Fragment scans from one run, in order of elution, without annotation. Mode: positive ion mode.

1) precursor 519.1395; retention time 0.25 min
91.057 23
149.045 21
167.056 41
225.043 5
281.051 11
283.030 6
299.062 100
305.139 4
344.977 27
359.029 6
415.037 6
500.302 3

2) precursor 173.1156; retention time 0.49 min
113.107 3
114.091 65
127.039 16
131.082 6
131.118 37
155.034 100

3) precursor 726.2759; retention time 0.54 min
112.087 5
201.044 4
211.029 2
227.023 2
239.048 6
241.063 5
257.058 11
259.074 4
264.042 3
282.054 5
284.069 2
285.053 3
309.065 3
310.047 3
331.086 2
337.058 4
351.113 3
376.109 3
379.106 3
381.121 5
397.118 5
404.105 2
422.113 11
439.139 25
446.125 4
457.151 2
464.134 5
726.275 100

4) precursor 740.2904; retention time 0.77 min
112.087 4
201.044 3
211.028 3
227.024 2
253.063 5
255.080 4
264.042 2
271.074 12
273.089 5
282.053 2
298.083 3
299.069 2
310.048 2
331.085 2
337.060 3
365.127 2
393.122 4
395.138 4
404.101 2
407.149 2
411.132 4
422.113 10
425.159 2
446.122 3
453.155 20
464.133 4
722.278 2
740.290 100

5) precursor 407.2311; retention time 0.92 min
91.054 4
107.049 11
117.070 4
134.096 90
135.080 9
141.102 11
163.076 7
169.097 3
180.102 100
187.108 3
211.108 47
228.134 19
279.134 4

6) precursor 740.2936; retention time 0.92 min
112.087 5
201.043 2
227.023 2
253.064 5
255.079 3
264.043 1
271.074 12
273.089 2
280.037 1
282.053 2
294.053 2
296.070 2
309.065 2
310.047 2
312.065 1
337.059 2
344.077 1
365.127 2
393.122 4
395.139 4
411.132 5
422.112 9
425.160 2
446.124 2
453.155 22
464.136 5
471.168 1
740.290 100

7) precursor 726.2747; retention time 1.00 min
112.087 2
187.017 1
201.043 2
239.049 4
241.064 5
255.019 1
257.059 10
259.074 5
264.044 1
278.069 2
279.054 2
282.053 4
310.052 1
312.062 1
331.087 2
337.058 2
351.113 4
376.107 2
379.108 2
381.124 2
385.222 1
397.117 4
411.142 2
422.111 10
439.140 18
446.124 1
464.133 4
726.275 100

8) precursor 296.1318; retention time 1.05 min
164.093 100
183.074 4
232.133 5
296.135 21

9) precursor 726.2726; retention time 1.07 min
112.087 4
201.044 4
227.024 2
239.049 5
241.064 2
254.059 2
257.058 12
259.074 6
264.043 2
279.054 2
282.055 4
284.069 2
285.053 4
309.066 2
310.049 4
312.064 2
337.060 2
351.112 2
367.106 2
379.107 2
381.124 4
397.119 5
404.102 2
411.146 2
422.115 11
439.139 21
464.135 5
726.275 100

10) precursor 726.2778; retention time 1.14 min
112.087 4
201.044 3
211.028 4
239.048 5
241.063 4
255.042 2
257.059 10
259.074 5
264.043 2
279.054 2
281.070 1
282.053 6
284.069 4
309.062 3
312.065 1
331.085 1
337.059 2
351.112 3
379.107 3
381.123 3
393.136 3
397.120 4
411.142 2
422.112 11
439.139 25
446.126 3
464.133 5
726.275 100

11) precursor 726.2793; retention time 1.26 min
112.087 4
184.017 1
201.044 3
211.029 3
239.048 6
241.064 5
257.059 12
259.073 5
278.068 1
282.054 4
284.069 2
285.054 2
312.064 1
337.061 1
351.112 3
379.107 3
381.124 4
393.133 1
397.117 4
404.101 3
411.143 3
422.111 11
439.139 21
446.125 4
464.136 4
649.216 2
708.265 3
726.275 100

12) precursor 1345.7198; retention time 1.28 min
86.060 14
112.087 7
113.071 5
115.086 4
131.082 4
158.093 4
175.119 7
201.124 5
229.119 7
385.220 10
403.229 5
673.363 100

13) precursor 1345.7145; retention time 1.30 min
86.060 12
112.087 7
113.071 4
115.086 4
131.082 5
158.093 3
175.120 6
201.124 4
229.119 7
357.226 3
385.220 11
403.229 4
673.363 100
674.363 3

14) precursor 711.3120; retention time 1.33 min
213.092 5
214.051 5
231.076 6
241.086 10
256.098 6
266.080 10
280.097 6
283.107 6
284.092 10
298.107 13
302.101 9
311.101 11
322.118 4
327.098 8
329.113 12
335.139 9
345.110 4
353.149 9
360.134 5
378.146 7
381.145 22
399.157 7
406.141 9
423.167 75
441.178 4
448.163 7
483.199 12
711.310 100

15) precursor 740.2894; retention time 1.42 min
107.846 1
112.087 6
201.043 3
211.029 2
253.064 3
255.081 4
271.073 12
273.090 3
282.053 7
282.083 2
296.071 2
298.084 2
299.070 2
310.048 2
337.059 2
343.235 2
365.128 3
395.140 2
404.100 2
411.130 2
422.111 10
446.125 2
453.156 18
464.134 6
496.597 1
645.207 2
740.290 100

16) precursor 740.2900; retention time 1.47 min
112.087 4
185.002 1
201.043 2
253.064 3
255.078 1
271.073 10
273.089 2
278.070 2
279.054 1
282.052 2
298.084 2
309.065 1
310.049 2
312.065 2
327.074 1
331.090 1
337.060 3
390.127 1
393.121 2
395.142 4
411.133 6
422.112 11
425.160 2
436.129 1
446.125 2
453.155 18
464.135 5
740.290 100

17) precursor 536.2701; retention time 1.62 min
259.057 10
259.115 99
299.062 5
300.141 100

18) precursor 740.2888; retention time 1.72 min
112.087 5
201.043 2
211.028 2
253.063 5
255.080 3
264.044 2
271.074 11
273.090 5
278.072 1
282.053 2
284.064 1
296.070 1
298.084 2
309.063 2
314.080 1
331.085 2
337.060 1
365.128 2
393.123 2
395.137 3
411.133 4
421.106 1
422.111 12
425.160 2
446.124 4
453.155 20
464.138 5
740.289 100

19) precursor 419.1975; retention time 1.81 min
86.097 3
87.044 4
98.097 8
104.053 4
115.039 4
116.071 5
128.071 16
133.050 91
144.102 9
161.045 4
189.123 3
203.121 4
230.139 3
241.155 11
258.134 23
269.186 4
276.144 100
306.160 8
401.192 5
419.202 19

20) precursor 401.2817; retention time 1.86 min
86.097 100
112.087 10
114.091 4
116.071 4
136.076 4
140.082 4
157.109 7
165.055 4
171.113 22
171.149 20
175.119 4
183.149 8
185.165 64
189.124 50
197.165 4
199.108 29
199.144 16
203.139 11
213.160 50
225.172 18
242.197 3
270.193 4
271.176 9
288.203 16
312.191 4
312.228 6
384.261 10
401.287 90

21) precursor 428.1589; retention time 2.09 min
126.022 3
138.022 25
164.038 8
176.038 10
192.032 3
194.048 10
204.033 6
212.059 12
260.059 3
266.069 4
276.053 4
280.085 4
290.069 7
306.064 33
307.072 11
308.079 20
318.064 4
326.090 3
336.075 100
354.086 5
410.148 4

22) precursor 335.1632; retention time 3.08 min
104.053 100
174.095 31
202.090 42

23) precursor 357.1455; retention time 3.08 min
104.053 29
156.063 16
174.095 8
202.090 7
224.072 100
242.082 5
281.129 11
309.141 3
357.146 73

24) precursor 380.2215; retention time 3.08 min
104.053 98
174.095 38
202.090 100

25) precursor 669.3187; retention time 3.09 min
104.053 79
174.095 33
202.090 100

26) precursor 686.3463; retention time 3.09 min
104.053 49
174.095 25
202.090 100

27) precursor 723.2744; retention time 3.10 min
86.097 3
104.053 9
156.063 11
206.066 3
224.072 14
256.044 49
274.054 5
313.100 11
357.146 29
389.118 100

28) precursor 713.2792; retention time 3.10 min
202.090 3
255.108 8
281.129 3
303.111 20
331.124 10
379.128 100

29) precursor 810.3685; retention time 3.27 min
112.087 5
184.017 2
201.044 4
211.028 4
264.043 3
278.070 3
282.053 4
287.020 2
309.064 2
310.047 3
323.142 7
325.157 5
331.085 3
337.060 4
341.153 13
343.168 5
368.164 2
404.102 4
422.113 12
435.206 3
446.124 4
463.201 5
464.134 7
465.215 3
481.212 4
495.240 2
523.233 20
810.369 100

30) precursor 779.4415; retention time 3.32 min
86.097 4
136.037 7
137.069 2
154.047 2
179.092 2
232.106 2
291.205 2
295.137 15
307.199 2
311.133 4
335.195 4
352.222 20
353.203 9
378.238 5
390.174 7
403.268 2
422.227 4
432.196 5
447.308 2
449.274 52
467.235 8
491.295 52
509.308 4
702.378 4
779.440 100

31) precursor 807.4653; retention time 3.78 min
86.097 4
112.087 2
136.037 7
137.069 3
154.048 2
178.059 3
179.091 3
295.137 20
311.132 5
319.236 3
335.231 3
363.226 4
380.253 22
381.236 8
390.175 9
406.216 2
406.270 4
431.301 4
432.197 5
449.310 3
450.258 4
467.233 10
475.339 3
477.305 54
519.327 57
537.339 3
730.408 4
807.470 100

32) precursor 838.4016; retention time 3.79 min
112.087 6
184.017 3
187.016 3
201.043 6
211.028 4
264.043 4
278.070 3
282.053 5
309.064 3
310.048 4
331.085 4
337.059 4
351.173 12
353.189 6
367.167 3
369.184 14
371.199 4
404.102 4
422.112 15
446.123 4
463.237 3
464.134 7
491.231 5
493.247 3
509.242 4
523.271 3
551.264 20
838.400 100

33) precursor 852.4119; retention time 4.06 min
112.087 5
187.017 3
201.043 5
211.028 4
264.043 3
278.070 3
282.054 4
309.064 3
310.047 3
327.075 2
331.084 4
337.060 4
365.189 11
367.205 6
383.199 10
385.214 3
404.105 3
421.106 2
422.112 14
446.123 4
464.135 6
477.251 2
505.245 4
507.263 3
523.258 3
565.280 17
834.407 2
852.415 100

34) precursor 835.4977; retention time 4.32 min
112.087 3
136.037 7
137.069 3
151.095 2
154.048 4
179.091 4
295.138 17
311.132 4
347.269 2
363.263 2
390.176 8
391.257 4
406.218 2
408.284 18
409.267 9
432.198 5
434.299 4
459.333 3
467.235 9
478.288 2
505.336 51
547.358 54
565.368 2
758.442 3
835.501 100

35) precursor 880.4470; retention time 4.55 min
86.097 2
112.087 5
184.017 2
185.001 2
201.043 4
211.028 4
264.043 2
282.054 4
292.037 2
310.047 3
311.079 2
312.066 2
391.207 2
393.220 11
395.236 6
404.103 2
409.217 2
411.230 7
422.113 12
446.123 2
464.136 5
505.283 2
533.277 5
535.295 2
551.293 4
565.311 2
593.310 16
880.447 100

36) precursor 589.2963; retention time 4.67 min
81.034 16
85.029 3
98.984 100
99.044 4
109.029 29
127.039 7
145.049 3
155.010 7
163.060 6
173.021 40
243.026 3
261.037 31
335.074 22
399.274 19

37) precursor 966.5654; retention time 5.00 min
75.044 5
79.049 4
83.062 3
86.096 4
89.060 4
98.984 19
138.022 6
155.010 57
173.021 4
311.257 5
312.260 7
343.285 100
423.250 35
443.528 4
466.292 34
484.303 73
578.346 5

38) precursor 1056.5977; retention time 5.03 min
98.984 10
120.011 5
126.022 6
138.022 97
155.010 59
164.038 12
194.049 13
212.059 50
230.069 9
313.272 10
343.285 61
423.251 31
466.293 39
484.299 100

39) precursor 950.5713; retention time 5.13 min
155.011 4
282.279 7
313.273 100
393.242 6
436.283 20
454.293 21

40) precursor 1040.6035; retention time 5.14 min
155.011 5
282.279 8
313.273 100
393.240 8
436.283 22
454.293 24

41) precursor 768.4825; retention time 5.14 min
89.060 8
133.086 3
155.011 4
282.278 7
313.273 100
393.240 6
415.222 8
433.233 32
436.283 15
454.293 20
476.275 25

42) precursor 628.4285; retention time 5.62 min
89.060 5
133.086 4
178.159 8
204.175 41
222.185 85
302.151 100
610.423 7
628.434 29

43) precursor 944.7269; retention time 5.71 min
282.221 12
327.078 9
383.141 28
439.203 54
495.266 100
551.329 52
607.391 56
663.454 37

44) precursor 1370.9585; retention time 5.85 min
327.078 4
383.141 16
439.203 45
495.266 100
551.328 55
607.391 51
663.454 80
708.512 8

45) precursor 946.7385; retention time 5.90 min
83.086 3
89.060 14
133.086 9
284.294 3
327.078 9
383.141 24
439.204 51
495.266 100
551.329 54
607.391 53
663.454 37

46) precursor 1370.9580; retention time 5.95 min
383.141 16
384.145 4
439.204 39
440.209 18
495.266 100
495.338 3
496.269 51
551.329 61
552.331 32
607.392 47
608.395 33
663.454 64
664.458 64
708.505 4
709.513 7

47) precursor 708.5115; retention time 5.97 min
226.109 5
327.078 8
383.141 23
439.203 49
495.266 100
551.329 53
607.391 55
663.454 47

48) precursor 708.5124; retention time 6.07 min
327.078 9
383.141 25
439.204 50
495.266 100
551.329 55
607.391 55
663.454 47

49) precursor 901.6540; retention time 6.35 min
329.173 4
455.313 81
469.329 100

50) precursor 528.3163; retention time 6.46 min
165.089 1
187.009 2
188.017 22
204.013 2
235.167 1
277.212 1
348.301 2
363.287 7
393.099 1
396.267 1
411.249 1
412.262 4
483.363 2
498.303 1
528.316 100

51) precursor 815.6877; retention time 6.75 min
81.070 2
83.086 1
95.086 2
97.101 1
116.071 8
121.102 1
178.159 39
249.921 1
293.225 1
320.298 1
322.311 4
352.287 8
366.300 10
509.657 1
529.433 9
543.453 17
815.690 100

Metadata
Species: Amycolatopsis
Instrument: Q-Exactive
Preparation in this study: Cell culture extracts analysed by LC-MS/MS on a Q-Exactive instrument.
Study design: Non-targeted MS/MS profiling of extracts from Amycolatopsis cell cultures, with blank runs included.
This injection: material: cell culture extract; method: Q-Exactive LC-MS/MS
Title: Amycolatopsis Extracts
